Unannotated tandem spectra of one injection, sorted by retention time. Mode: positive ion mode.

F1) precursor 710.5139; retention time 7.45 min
m/e | norm. int.
:-: | :-:
111.043 | 42
155.100 | 50
177.106 | 44
199.170 | 69
209.957 | 40
221.073 | 40
221.230 | 48
227.198 | 44
243.151 | 42
251.051 | 42
279.245 | 46
283.172 | 46
283.263 | 999
284.267 | 373
311.297 | 107
312.299 | 81
317.152 | 44
457.332 | 42
501.374 | 42
545.405 | 42
546.410 | 59
562.384 | 54
567.359 | 44
589.421 | 73
612.491 | 95
628.493 | 54
629.496 | 52
633.456 | 48
658.911 | 77
668.407 | 42
669.065 | 52
693.477 | 399
694.479 | 212
695.483 | 125
707.362 | 55
710.504 | 731

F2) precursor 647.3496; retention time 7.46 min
m/e | norm. int.
:-: | :-:
131.010 | 7
133.085 | 9
142.939 | 24
151.029 | 7
177.116 | 8
195.060 | 18
199.103 | 8
212.149 | 6
221.073 | 8
221.139 | 7
237.069 | 6
239.086 | 18
240.088 | 7
265.101 | 21
283.116 | 8
283.263 | 16
287.144 | 12
309.127 | 8
311.291 | 13
323.232 | 9
347.256 | 13
367.281 | 7
371.231 | 9
479.327 | 10
483.366 | 10
523.413 | 8
527.392 | 128
528.394 | 32
543.384 | 18
567.386 | 25
567.448 | 36
568.385 | 9
568.479 | 51
569.482 | 15
645.306 | 9
647.341 | 999

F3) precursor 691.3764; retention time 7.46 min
m/e | norm. int.
:-: | :-:
95.083 | 16
127.114 | 16
142.942 | 31
235.205 | 22
239.086 | 75
265.107 | 22
270.232 | 17
283.264 | 63
284.264 | 34
287.148 | 28
309.131 | 30
311.297 | 19
323.157 | 18
353.157 | 29
391.278 | 30
395.322 | 30
411.306 | 26
527.392 | 26
528.401 | 16
567.387 | 26
568.477 | 58
569.479 | 56
571.419 | 217
572.423 | 75
573.424 | 23
587.411 | 27
589.415 | 20
590.432 | 29
591.428 | 24
611.407 | 17
611.464 | 20
612.495 | 18
653.994 | 17
687.892 | 29
688.734 | 18
691.368 | 999

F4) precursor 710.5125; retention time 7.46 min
m/e | norm. int.
:-: | :-:
97.096 | 52
137.062 | 73
205.000 | 50
210.118 | 50
218.109 | 57
228.200 | 57
228.801 | 59
233.063 | 50
251.029 | 52
254.138 | 54
268.155 | 50
283.262 | 999
284.268 | 325
286.269 | 54
311.291 | 54
375.195 | 52
379.234 | 54
545.405 | 107
584.474 | 64
589.428 | 266
590.428 | 95
612.509 | 198
613.506 | 73
628.494 | 125
629.300 | 54
629.499 | 73
633.454 | 250
656.296 | 50
659.306 | 73
660.009 | 50
693.482 | 452
694.481 | 166
695.477 | 129
707.338 | 148
708.336 | 102
710.502 | 534

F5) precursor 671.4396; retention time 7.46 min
m/e | norm. int.
:-: | :-:
177.109 | 30
204.007 | 35
210.891 | 25
222.020 | 27
254.116 | 38
270.238 | 40
283.257 | 41
284.266 | 24
285.266 | 38
292.067 | 29
309.267 | 25
311.297 | 46
312.307 | 47
382.248 | 25
385.181 | 30
405.290 | 25
478.777 | 25
502.280 | 24
503.279 | 24
512.279 | 27
545.401 | 666
546.407 | 256
547.417 | 53
589.428 | 999
590.432 | 455
591.435 | 78
594.346 | 41
595.354 | 35
596.352 | 24
620.414 | 32
631.052 | 25
651.644 | 24
656.445 | 27
664.951 | 45
668.487 | 41
671.434 | 420

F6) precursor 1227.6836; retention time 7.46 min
m/e | norm. int.
:-: | :-:
95.050 | 21
483.373 | 25
527.386 | 48
546.408 | 45
603.314 | 95
604.319 | 23
647.341 | 999
648.345 | 384
649.341 | 121
650.341 | 34
763.410 | 21

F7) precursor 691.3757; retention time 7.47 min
m/e | norm. int.
:-: | :-:
133.087 | 8
142.938 | 9
151.029 | 9
237.072 | 5
239.084 | 28
243.121 | 16
265.103 | 11
281.102 | 5
283.113 | 16
283.265 | 14
287.154 | 6
309.127 | 20
391.278 | 13
463.253 | 7
483.371 | 10
524.357 | 7
527.392 | 8
567.380 | 6
568.480 | 20
569.483 | 13
571.417 | 149
572.421 | 52
573.424 | 11
587.411 | 12
588.416 | 6
589.431 | 20
590.431 | 28
591.434 | 24
592.444 | 14
611.409 | 12
611.471 | 11
612.494 | 11
645.457 | 6
656.408 | 6
686.964 | 7
691.367 | 999

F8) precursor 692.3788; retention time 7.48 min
m/e | norm. int.
:-: | :-:
142.937 | 46
193.044 | 23
195.058 | 67
237.071 | 25
239.086 | 105
265.107 | 55
266.104 | 24
283.114 | 89
283.263 | 21
287.149 | 36
303.236 | 24
309.125 | 23
310.123 | 22
311.301 | 49
324.263 | 24
327.135 | 24
331.170 | 27
353.161 | 38
367.201 | 23
391.278 | 78
435.307 | 23
527.395 | 40
568.478 | 72
569.487 | 36
571.418 | 736
572.422 | 232
573.428 | 76
587.416 | 60
590.438 | 42
591.438 | 34
611.418 | 60
611.476 | 63
612.491 | 41
686.958 | 26
687.463 | 26
692.371 | 999

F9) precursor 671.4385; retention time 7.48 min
m/e | norm. int.
:-: | :-:
311.291 | 35
545.404 | 190
546.405 | 27
589.351 | 20
589.429 | 999
590.433 | 500
591.434 | 139
592.440 | 28
665.439 | 21
669.383 | 33
671.434 | 188

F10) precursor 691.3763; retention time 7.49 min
m/e | norm. int.
:-: | :-:
142.938 | 14
195.061 | 8
221.074 | 6
237.073 | 6
239.086 | 24
243.121 | 8
265.102 | 10
265.165 | 5
283.112 | 14
285.276 | 8
287.147 | 9
309.132 | 9
309.190 | 6
311.292 | 7
329.303 | 6
331.177 | 5
353.157 | 5
375.200 | 5
391.282 | 10
527.392 | 9
571.419 | 159
572.421 | 53
573.426 | 14
587.412 | 9
589.425 | 11
590.431 | 39
591.435 | 24
592.436 | 7
611.407 | 14
611.472 | 37
612.498 | 18
613.501 | 6
691.368 | 999

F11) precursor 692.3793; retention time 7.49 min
m/e | norm. int.
:-: | :-:
133.085 | 38
142.938 | 100
177.110 | 26
195.060 | 58
199.166 | 32
237.068 | 27
239.085 | 67
243.121 | 42
265.105 | 52
266.099 | 21
283.116 | 31
287.147 | 71
303.227 | 24
309.126 | 55
311.297 | 30
327.137 | 27
329.307 | 21
375.202 | 24
391.277 | 43
395.321 | 24
527.391 | 31
528.376 | 23
571.418 | 703
572.421 | 255
573.426 | 96
587.412 | 38
589.420 | 29
590.425 | 34
591.431 | 23
592.437 | 28
611.415 | 56
611.479 | 136
612.492 | 58
613.417 | 25
690.771 | 22
692.370 | 999

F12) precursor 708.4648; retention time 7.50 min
m/e | norm. int.
:-: | :-:
124.081 | 23
133.085 | 47
177.112 | 36
191.000 | 25
199.175 | 28
241.251 | 21
253.038 | 37
257.063 | 21
283.268 | 22
305.163 | 22
309.191 | 32
311.308 | 22
329.304 | 27
353.222 | 22
387.256 | 22
415.262 | 22
459.273 | 21
584.481 | 65
611.469 | 114
612.504 | 239
613.497 | 96
614.513 | 36
625.379 | 23
628.499 | 999
629.503 | 419
629.709 | 21
630.502 | 65
633.456 | 134
659.417 | 22
669.755 | 22
697.444 | 24
705.313 | 41
706.330 | 44

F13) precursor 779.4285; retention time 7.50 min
m/e | norm. int.
:-: | :-:
131.010 | 18
175.101 | 18
177.117 | 18
195.059 | 24
227.135 | 19
237.076 | 21
255.226 | 18
277.101 | 19
283.113 | 21
283.262 | 18
287.142 | 21
287.185 | 18
309.278 | 18
365.212 | 19
397.178 | 18
615.434 | 34
656.525 | 75
659.475 | 293
660.473 | 119
661.481 | 44
662.489 | 19
677.492 | 34
678.481 | 110
679.490 | 71
680.502 | 64
682.529 | 18
691.366 | 33
692.364 | 54
693.352 | 23
699.522 | 19
700.540 | 21
706.620 | 24
775.521 | 25
775.569 | 19
776.784 | 18
779.421 | 999

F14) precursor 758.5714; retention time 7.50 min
m/e | norm. int.
:-: | :-:
133.077 | 28
177.162 | 32
221.140 | 62
270.893 | 28
277.245 | 30
281.162 | 29
283.264 | 999
284.266 | 245
311.298 | 34
316.183 | 28
410.208 | 28
415.347 | 47
434.363 | 33
459.282 | 30
540.498 | 29
562.992 | 32
587.415 | 29
633.455 | 721
634.458 | 394
635.463 | 90
636.468 | 44
657.538 | 50
658.538 | 30
663.549 | 34
677.484 | 237
678.487 | 81
679.487 | 85
691.368 | 91
693.357 | 34
713.380 | 38
741.536 | 201
742.537 | 61
755.362 | 42
755.534 | 54
756.018 | 44
758.565 | 705

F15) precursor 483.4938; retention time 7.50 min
m/e | norm. int.
:-: | :-:
133.084 | 73
152.060 | 76
162.978 | 60
226.217 | 516
227.222 | 64
230.247 | 99
232.128 | 64
240.264 | 64
254.246 | 299
255.247 | 118
258.278 | 41
405.134 | 64
425.808 | 67
427.299 | 70
427.793 | 57
435.819 | 70
436.308 | 73
438.294 | 76
471.208 | 60
481.203 | 70
481.452 | 73
483.487 | 999

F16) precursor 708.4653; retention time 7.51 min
m/e | norm. int.
:-: | :-:
133.084 | 50
177.112 | 24
415.258 | 21
611.475 | 125
612.497 | 78
613.513 | 55
614.516 | 23
628.498 | 999
629.503 | 372
630.511 | 99
633.455 | 138
705.320 | 30

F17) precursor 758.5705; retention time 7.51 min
m/e | norm. int.
:-: | :-:
95.089 | 27
175.138 | 29
207.015 | 27
217.132 | 30
255.242 | 27
283.225 | 27
283.264 | 999
284.267 | 176
284.308 | 26
285.261 | 37
329.236 | 28
415.350 | 36
460.373 | 30
587.416 | 28
589.440 | 65
632.001 | 28
633.456 | 789
634.458 | 396
635.471 | 43
657.525 | 33
658.546 | 32
673.520 | 44
674.532 | 29
677.482 | 509
678.418 | 28
678.484 | 193
679.479 | 34
680.484 | 29
682.406 | 32
691.377 | 44
697.501 | 28
703.332 | 37
738.488 | 33
741.536 | 125
742.539 | 115
758.562 | 739

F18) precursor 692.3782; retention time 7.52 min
m/e | norm. int.
:-: | :-:
133.088 | 66
142.940 | 80
151.034 | 46
161.117 | 54
177.110 | 71
195.061 | 44
221.076 | 50
221.141 | 82
227.203 | 59
235.202 | 44
239.084 | 100
241.258 | 40
243.124 | 41
264.239 | 50
265.103 | 40
265.164 | 109
283.111 | 45
283.261 | 80
285.276 | 62
287.146 | 42
309.125 | 60
323.257 | 39
329.301 | 82
391.277 | 51
415.251 | 157
525.389 | 44
571.419 | 734
571.514 | 41
572.420 | 196
589.422 | 49
590.438 | 49
591.440 | 58
592.443 | 53
611.473 | 510
612.477 | 178
692.371 | 999

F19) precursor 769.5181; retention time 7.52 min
m/e | norm. int.
:-: | :-:
117.088 | 29
212.131 | 21
427.302 | 22
633.455 | 27
672.524 | 951
673.530 | 369
674.536 | 55
675.526 | 26
677.481 | 999
678.482 | 27
693.452 | 25

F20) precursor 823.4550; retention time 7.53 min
m/e | norm. int.
:-: | :-:
195.057 | 13
207.014 | 12
227.196 | 12
239.086 | 13
258.084 | 11
283.110 | 13
309.278 | 52
311.278 | 10
353.156 | 13
435.310 | 31
479.327 | 12
543.381 | 11
615.439 | 15
659.473 | 11
685.368 | 10
700.556 | 19
701.559 | 10
702.567 | 13
703.495 | 262
704.502 | 107
705.507 | 26
706.502 | 10
721.510 | 43
722.510 | 147
723.513 | 133
724.513 | 27
730.409 | 17
735.394 | 43
736.391 | 13
743.480 | 11
743.561 | 37
744.556 | 28
807.544 | 14
820.368 | 11
821.528 | 12
823.447 | 999

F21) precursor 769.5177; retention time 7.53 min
m/e | norm. int.
:-: | :-:
133.086 | 25
189.040 | 24
207.060 | 21
227.202 | 30
251.077 | 24
277.098 | 27
295.102 | 21
672.525 | 999
673.528 | 346
674.534 | 109
675.527 | 30
677.482 | 895
678.476 | 47
693.452 | 21

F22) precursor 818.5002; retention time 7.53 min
m/e | norm. int.
:-: | :-:
703.496 | 71
717.557 | 47
718.559 | 28
721.508 | 999
722.511 | 347
723.514 | 124
735.387 | 26

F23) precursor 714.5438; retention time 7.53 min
m/e | norm. int.
:-: | :-:
227.203 | 56
255.236 | 26
283.261 | 596
284.266 | 117
311.295 | 29
327.291 | 24
328.202 | 23
328.292 | 23
349.194 | 23
415.350 | 23
416.348 | 23
445.354 | 22
589.433 | 46
591.436 | 21
614.488 | 23
628.504 | 32
629.499 | 23
631.500 | 39
633.456 | 999
634.459 | 449
635.460 | 124
637.476 | 21
638.353 | 23
653.489 | 21
684.858 | 23
697.509 | 124
698.512 | 50
699.506 | 21
709.471 | 21
714.534 | 498

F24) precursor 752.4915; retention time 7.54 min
m/e | norm. int.
:-: | :-:
95.046 | 31
133.083 | 46
177.109 | 27
283.263 | 79
284.269 | 41
329.306 | 28
628.503 | 21
655.498 | 43
656.533 | 106
657.534 | 26
672.528 | 999
672.602 | 20
672.682 | 20
673.526 | 322
674.533 | 69
677.478 | 135
739.512 | 22
749.350 | 32

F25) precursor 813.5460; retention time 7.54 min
m/e | norm. int.
:-: | :-:
133.085 | 76
177.106 | 31
227.197 | 44
331.169 | 25
562.365 | 27
699.517 | 22
716.552 | 935
717.553 | 478
718.557 | 157
719.556 | 33
721.367 | 21
721.507 | 999
722.510 | 61
796.505 | 20
799.482 | 21
809.569 | 28

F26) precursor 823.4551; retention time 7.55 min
m/e | norm. int.
:-: | :-:
133.086 | 7
177.113 | 8
227.204 | 16
239.086 | 10
243.124 | 8
255.233 | 7
283.120 | 8
285.275 | 7
287.153 | 7
309.195 | 8
309.280 | 22
479.332 | 7
484.362 | 8
485.296 | 9
610.834 | 7
615.449 | 9
616.453 | 8
632.435 | 8
659.471 | 13
685.346 | 8
700.549 | 13
703.496 | 206
704.501 | 74
705.502 | 24
721.511 | 43
722.508 | 147
723.513 | 90
724.512 | 22
725.511 | 7
735.392 | 23
736.390 | 15
743.553 | 60
744.552 | 28
807.556 | 15
808.556 | 10
823.446 | 999

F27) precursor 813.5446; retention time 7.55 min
m/e | norm. int.
:-: | :-:
133.087 | 49
227.199 | 36
233.073 | 27
473.335 | 26
716.552 | 999
717.555 | 351
718.557 | 128
719.556 | 24
721.507 | 917
722.511 | 95
737.472 | 27
796.491 | 24
809.622 | 26
810.603 | 40

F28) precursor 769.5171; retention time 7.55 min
m/e | norm. int.
:-: | :-:
133.084 | 25
251.079 | 31
283.267 | 22
321.122 | 27
403.267 | 22
672.525 | 999
673.528 | 311
674.534 | 79
675.523 | 22
677.479 | 848
678.484 | 42
752.479 | 26

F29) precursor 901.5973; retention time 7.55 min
m/e | norm. int.
:-: | :-:
133.086 | 50
171.146 | 30
177.112 | 26
189.046 | 25
208.054 | 24
218.273 | 28
228.206 | 26
233.066 | 28
283.259 | 30
295.071 | 26
340.962 | 31
359.286 | 26
365.139 | 28
442.284 | 34
443.213 | 25
624.297 | 26
655.339 | 28
708.000 | 33
735.385 | 31
736.399 | 46
765.537 | 28
787.572 | 39
804.604 | 999
805.602 | 434
806.601 | 240
807.607 | 31
808.632 | 40
809.557 | 842
810.563 | 164
840.867 | 26
841.461 | 25
847.782 | 38
884.552 | 58
885.599 | 41
889.503 | 34
892.235 | 38

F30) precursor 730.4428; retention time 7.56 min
m/e | norm. int.
:-: | :-:
140.982 | 21
287.161 | 33
297.213 | 20
305.864 | 22
473.207 | 22
518.336 | 26
615.445 | 85
633.456 | 999
634.455 | 324
635.456 | 61
636.462 | 38
649.420 | 22
655.495 | 55
721.490 | 20
728.567 | 21

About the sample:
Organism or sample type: Homo sapiens
Acquired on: maXis
Sample: material: skin swab
Project: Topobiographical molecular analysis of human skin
